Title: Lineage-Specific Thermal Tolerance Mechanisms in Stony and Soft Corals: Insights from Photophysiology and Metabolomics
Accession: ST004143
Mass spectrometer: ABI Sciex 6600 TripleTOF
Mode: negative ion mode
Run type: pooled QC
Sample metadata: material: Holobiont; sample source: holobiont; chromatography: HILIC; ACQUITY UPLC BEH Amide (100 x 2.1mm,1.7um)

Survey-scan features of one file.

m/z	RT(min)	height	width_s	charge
322.105	0.45	4.6e6	16	-
113.037	0.45	4.5e6	5	-
106.030	0.45	4.4e6	7	-
273.088	0.45	4.2e6	7	-
419.108	0.45	3.4e6	4	-
246.077	0.45	2.9e6	3	-
186.041	0.46	1.2e7	4	-
80.014	0.46	9.1e6	6	-
121.017	0.46	7.7e6	4	-
162.020	0.46	6.9e6	5	-
134.025	0.46	5.3e6	8	-
274.083	0.46	3.3e6	5	-
408.998	0.46	2.9e6	4	-
383.073	0.46	2.8e6	3	-
427.136	0.47	1.4e7	6	1
449.064	0.47	1.4e7	5	2
192.067	0.47	1.4e7	3	-
169.051	0.47	1.3e7	3	-
519.173	0.47	1.2e7	5	1
97.029	0.47	9.9e6	5	-
199.061	0.47	6.8e6	3	-
206.070	0.47	6.4e6	5	-
136.999	0.47	6.1e6	5	-
309.153	0.47	5.6e6	3	-
451.060	0.47	5.6e6	5	-
169.014	0.47	5.4e6	4	-
339.039	0.47	5.0e6	3	-
323.169	0.47	4.6e6	3	-
178.015	0.47	3.1e6	5	-
181.014	0.47	2.4e6	3	-
591.430	0.48	1.4e7	4	1
203.002	0.48	1.2e7	3	-
241.083	0.48	1.1e7	4	-
116.929	0.48	9.8e6	5	-
155.035	0.48	8.4e6	4	-
563.200	0.48	7.7e6	3	-
448.066	0.48	7.6e6	7	-
552.220	0.48	5.1e6	5	-
431.076	0.48	3.3e6	3	-
314.213	0.48	3.2e6	3	-
494.142	0.48	3.1e6	3	-
185.046	0.48	3.1e6	3	-
874.300	0.50	1.4e7	3	1
148.040	0.50	1.4e7	4	-
129.056	0.50	1.1e7	3	-
91.030	0.50	1.1e7	3	-
303.099	0.50	1.1e7	5	-
549.184	0.50	8.8e6	5	-
577.415	0.50	7.9e6	2	-
215.076	0.50	7.6e6	9	-
94.030	0.50	6.8e6	4	-
118.005	0.50	5.6e6	15	-
274.003	0.50	5.3e6	4	-
538.205	0.50	5.1e6	4	-
651.214	0.50	4.8e6	2	-
122.000	0.50	4.5e6	15	-
113.024	0.50	4.0e6	5	-
425.120	0.50	3.8e6	4	-
106.005	0.50	3.3e6	13	-
117.021	0.50	3.0e6	7	-
332.223	0.51	1.4e7	5	1
348.218	0.51	1.4e7	5	1
412.249	0.51	1.3e7	6	1
208.049	0.51	1.1e7	3	-
286.181	0.51	1.1e7	5	-
210.077	0.51	1.0e7	3	-
183.041	0.51	1.0e7	2	-
586.451	0.51	9.9e6	3	-
109.017	0.51	9.0e6	3	-
357.157	0.51	8.7e6	2	-
133.999	0.51	8.3e6	5	-
300.169	0.51	8.0e6	3	-
153.043	0.51	7.4e6	3	-
96.959	0.51	7.2e6	3	-
318.110	0.51	7.0e6	6	-
426.229	0.51	6.5e6	3	-
442.190	0.51	6.1e6	3	-
291.099	0.51	5.2e6	9	-
82.954	0.51	4.9e6	4	-
330.146	0.51	4.6e6	4	-
406.125	0.51	4.5e6	9	-
217.098	0.51	4.3e6	4	-
153.031	0.51	3.9e6	4	-
362.136	0.51	3.6e6	3	-
447.152	0.51	3.5e6	7	-
663.252	0.51	2.7e6	5	-
173.036	0.52	1.2e7	3	-
302.176	0.52	1.0e7	4	-
236.068	0.52	1.0e7	8	-
279.062	0.52	9.7e6	4	-
157.041	0.52	9.3e6	3	-
463.103	0.52	8.8e6	3	-
204.041	0.52	6.0e6	3	-
251.067	0.52	5.5e6	7	-
256.083	0.52	5.0e6	13	-
619.190	0.52	4.5e6	4	-
494.051	0.52	4.0e6	3	-
286.083	0.52	3.0e6	4	-
202.062	0.53	1.3e7	5	-
216.078	0.53	1.1e7	3	-
